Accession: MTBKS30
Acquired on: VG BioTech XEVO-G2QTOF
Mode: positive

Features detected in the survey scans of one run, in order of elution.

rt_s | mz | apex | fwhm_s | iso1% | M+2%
130 | 186.953 | 2.9e2 | 1 | - | -
130 | 128.954 | 4.4e2 | 1 | - | -
130 | 605.247 | 4.4e2 | 1 | - | -
130 | 321.093 | 3.9e2 | 1 | - | -
130 | 308.091 | 3.9e2 | 1 | 26 | -
130 | 426.025 | 3.0e2 | 1 | - | -
131 | 169.980 | 3.6e2 | 2 | - | -
131 | 234.111 | 2.9e2 | 0 | - | -
131 | 129.015 | 3.7e2 | 1 | - | -
131 | 413.199 | 3.6e2 | 1 | - | -
131 | 253.148 | 5.8e2 | 1 | - | -
131 | 193.071 | 4.7e2 | 4 | - | -
131 | 110.020 | 3.2e2 | 2 | - | -
131 | 171.992 | 3.3e2 | 1 | - | -
132 | 250.125 | 3.5e2 | 1 | - | -
132 | 186.953 | 2.9e2 | 1 | - | -
132 | 250.132 | 5.4e2 | 0 | - | -
132 | 232.097 | 4.1e2 | 2 | - | -
132 | 355.092 | 3.5e2 | 1 | - | -
132 | 110.018 | 3.1e2 | 1 | - | -
133 | 169.977 | 3.5e2 | 2 | - | -
133 | 235.120 | 3.8e2 | 1 | - | -
133 | 129.021 | 3.5e2 | 1 | - | -
133 | 125.065 | 3.3e2 | 2 | - | -
133 | 182.985 | 5.1e2 | 1 | - | -
133 | 247.131 | 3.1e2 | 2 | - | -
133 | 141.958 | 4.1e2 | 1 | - | -
133 | 250.133 | 5.4e2 | 1 | - | -
133 | 232.093 | 2.9e2 | 2 | - | -
134 | 202.951 | 4.7e2 | 4 | - | -
134 | 427.209 | 3.7e2 | 2 | - | -
135 | 169.978 | 5.2e2 | 1 | - | -
135 | 111.020 | 3.5e2 | 1 | - | -
135 | 138.055 | 6.1e2 | 3 | - | -
135 | 193.072 | 5.0e2 | 2 | - | -
136 | 249.126 | 2.9e2 | 1 | - | -
136 | 209.093 | 4.1e2 | 1 | - | -
136 | 186.953 | 3.2e2 | 3 | - | -
136 | 192.066 | 4.3e2 | 3 | - | -
136 | 186.956 | 4.1e2 | 5 | - | -
136 | 209.088 | 3.9e2 | 1 | - | -
136 | 121.065 | 3.9e2 | 2 | - | -
136 | 138.091 | 3.1e2 | 2 | - | -
136 | 103.054 | 4.6e2 | 2 | - | -
137 | 158.068 | 3.6e2 | 1 | - | -
137 | 135.070 | 4.8e2 | 1 | - | -
137 | 190.087 | 3.5e2 | 2 | - | -
137 | 252.147 | 3.5e2 | 1 | - | -
138 | 158.071 | 5.7e2 | 2 | 29 | -
138 | 202.949 | 3.5e2 | 1 | - | -
138 | 182.984 | 3.2e2 | 1 | - | -
138 | 135.067 | 6.9e2 | 3 | - | -
138 | 169.978 | 5.3e2 | 3 | - | -
139 | 202.953 | 3.6e2 | 1 | - | -
139 | 237.087 | 7.1e2 | 3 | 9 | -
139 | 182.987 | 3.8e2 | 1 | - | -
140 | 252.146 | 2.9e2 | 2 | - | -
140 | 129.018 | 3.5e2 | 5 | - | -
140 | 113.963 | 2.9e2 | 3 | - | -
141 | 221.089 | 4.3e2 | 1 | - | -
141 | 202.951 | 4.1e2 | 2 | - | -
141 | 182.987 | 3.7e2 | 2 | - | -
141 | 605.243 | 3.2e2 | 1 | - | -
141 | 186.955 | 4.8e2 | 4 | - | -
142 | 605.228 | 4.8e2 | 1 | - | -
142 | 129.015 | 3.1e2 | 1 | - | -
143 | 221.093 | 4.8e2 | 2 | - | -
143 | 202.949 | 3.6e2 | 1 | - | -
143 | 171.992 | 3.4e2 | 1 | - | -
143 | 171.066 | 3.6e2 | 1 | - | -
144 | 182.983 | 4.1e2 | 2 | - | -
144 | 619.250 | 3.7e2 | 2 | - | -
144 | 184.098 | 2.9e2 | 0 | - | -
144 | 202.953 | 3.8e2 | 1 | - | -
144 | 221.092 | 3.7e2 | 2 | - | -
144 | 139.039 | 4.3e2 | 1 | - | -
144 | 111.019 | 3.5e2 | 3 | - | -
144 | 355.100 | 3.0e2 | 1 | - | -
145 | 171.063 | 4.0e2 | 2 | - | -
145 | 193.071 | 3.1e2 | 2 | - | -
145 | 265.124 | 3.5e2 | 1 | - | -
145 | 169.976 | 5.2e2 | 1 | - | -
145 | 221.121 | 7.8e2 | 3 | - | -
145 | 605.227 | 3.0e2 | 1 | - | -
146 | 166.086 | 3.3e2 | 1 | - | -
146 | 221.124 | 6.5e2 | 1 | - | -
146 | 265.119 | 6.0e2 | 1 | - | -
146 | 164.042 | 3.6e2 | 2 | - | -
146 | 299.133 | 2.9e2 | 1 | - | -
147 | 193.067 | 2.9e2 | 1 | - | -
147 | 169.977 | 4.1e2 | 1 | - | -
147 | 203.137 | 5.9e2 | 1 | - | -
147 | 182.985 | 4.0e2 | 3 | - | -
147 | 355.103 | 3.6e2 | 1 | - | -
147 | 605.247 | 4.7e2 | 1 | - | -
148 | 158.079 | 4.2e2 | 1 | - | -
148 | 186.953 | 3.8e2 | 1 | - | -
148 | 203.139 | 6.0e2 | 2 | - | -
148 | 115.087 | 3.1e2 | 3 | - | -
148 | 154.993 | 3.8e2 | 1 | - | -
149 | 186.956 | 4.6e2 | 3 | - | -
149 | 110.020 | 4.4e2 | 7 | - | -
149 | 605.239 | 6.3e2 | 1 | - | -
149 | 283.167 | 4.3e2 | 1 | 26 | -
149 | 355.094 | 2.9e2 | 2 | - | -
149 | 236.146 | 7.5e2 | 1 | - | -
149 | 218.117 | 3.0e2 | 1 | - | -
150 | 169.976 | 4.8e2 | 1 | - | -
150 | 171.992 | 4.7e2 | 1 | - | -
150 | 141.958 | 4.7e2 | 3 | - | -
150 | 182.985 | 3.9e2 | 3 | - | -
150 | 605.223 | 2.9e2 | 1 | - | -
150 | 147.044 | 6.2e2 | 2 | - | -
151 | 218.121 | 3.9e2 | 1 | - | -
152 | 129.018 | 2.9e2 | 4 | - | -
152 | 202.951 | 4.5e2 | 6 | - | -
153 | 153.054 | 3.0e2 | 1 | - | -
153 | 128.951 | 5.3e2 | 4 | - | -
153 | 182.982 | 5.6e2 | 1 | - | -
153 | 153.051 | 4.2e2 | 1 | - | -
153 | 335.107 | 4.0e2 | 1 | - | -
154 | 266.162 | 3.6e2 | 1 | - | -
154 | 195.066 | 3.5e2 | 2 | - | -
154 | 182.986 | 3.8e2 | 2 | - | -
154 | 129.021 | 3.0e2 | 1 | - | -
154 | 199.988 | 2.9e2 | 1 | - | -
154 | 137.060 | 3.6e2 | 1 | - | -
154 | 154.988 | 3.5e2 | 1 | - | -
154 | 135.100 | 3.0e2 | 2 | - | -
154 | 139.038 | 4.2e2 | 2 | - | -
154 | 342.213 | 3.2e2 | 2 | - | -
155 | 335.107 | 7.6e2 | 0 | - | -
155 | 235.141 | 3.2e2 | 1 | - | -
155 | 252.142 | 3.5e2 | 1 | - | -
155 | 335.111 | 6.6e2 | 1 | - | -
155 | 186.957 | 5.0e2 | 2 | - | -
155 | 235.145 | 3.1e2 | 1 | - | -
155 | 169.977 | 5.4e2 | 3 | - | -
155 | 171.993 | 3.8e2 | 5 | - | -
156 | 168.066 | 4.8e2 | 4 | - | -
156 | 169.972 | 3.6e2 | 1 | - | -
156 | 202.947 | 3.6e2 | 0 | - | -
156 | 252.142 | 4.0e2 | 2 | - | -
156 | 484.201 | 2.9e2 | 3 | - | -
156 | 182.986 | 4.6e2 | 3 | - | -
156 | 202.953 | 4.1e2 | 4 | - | -
158 | 111.019 | 4.7e2 | 4 | - | -
158 | 129.016 | 3.2e2 | 2 | - | -
158 | 747.159 | 3.0e2 | 0 | 62 | -
159 | 707.176 | 3.8e2 | 0 | - | -
159 | 356.099 | 3.5e2 | 1 | - | -
159 | 723.195 | 3.1e2 | 3 | - | -
159 | 182.984 | 4.8e2 | 2 | - | -
159 | 137.059 | 4.0e2 | 2 | - | -
159 | 154.988 | 3.5e2 | 1 | - | -
159 | 705.181 | 6.5e2 | 1 | - | -
160 | 708.184 | 5.4e2 | 3 | - | -
160 | 747.151 | 4.9e2 | 3 | 71 | -
160 | 242.138 | 6.7e2 | 2 | - | -
160 | 323.052 | 3.3e2 | 1 | - | -
160 | 708.198 | 4.1e2 | 2 | - | -
160 | 500.132 | 2.9e2 | 1 | - | -
160 | 735.646 | 6.2e2 | 1 | 86 | -
160 | 164.043 | 3.0e2 | 0 | - | -
160 | 706.152 | 2.9e2 | 2 | - | -
160 | 518.138 | 6.6e2 | 3 | - | -
160 | 706.166 | 5.4e2 | 1 | - | -
161 | 723.178 | 3.5e2 | 2 | - | -
161 | 735.664 | 3.1e2 | 1 | - | -
161 | 356.108 | 6.4e2 | 3 | - | -
161 | 323.057 | 4.4e2 | 2 | - | -
161 | 164.040 | 3.9e2 | 1 | - | -
161 | 242.140 | 3.3e2 | 1 | - | -
161 | 708.170 | 3.3e2 | 1 | - | -
161 | 735.654 | 2.9e2 | 1 | - | -
161 | 516.132 | 4.0e2 | 1 | - | -
162 | 287.113 | 2.9e2 | 1 | - | -
162 | 499.121 | 5.5e2 | 1 | - | -
162 | 518.132 | 3.1e2 | 1 | - | -
162 | 171.993 | 3.4e2 | 4 | - | -
162 | 186.956 | 4.5e2 | 6 | - | -
162 | 356.104 | 3.8e2 | 1 | - | -
162 | 706.171 | 3.5e2 | 1 | - | -
162 | 708.198 | 3.5e2 | 1 | - | -
163 | 154.990 | 3.2e2 | 1 | - | -
163 | 287.116 | 5.3e2 | 1 | - | -
163 | 128.950 | 4.9e2 | 5 | - | -
163 | 141.959 | 4.7e2 | 2 | - | -
163 | 808.111 | 3.0e2 | 1 | - | -
163 | 267.163 | 4.9e2 | 1 | - | -
163 | 448.195 | 3.8e2 | 2 | - | -
163 | 516.109 | 3.1e2 | 1 | - | -
163 | 147.045 | 3.0e2 | 2 | - | -
163 | 251.140 | 5.8e2 | 4 | 14 | -
163 | 747.165 | 3.0e2 | 1 | - | -
163 | 723.197 | 2.9e2 | 0 | - | -
164 | 182.986 | 4.6e2 | 12 | - | -
164 | 202.951 | 4.4e2 | 1 | - | -
164 | 307.170 | 3.3e2 | 0 | - | -
164 | 169.049 | 7.3e2 | 3 | - | -
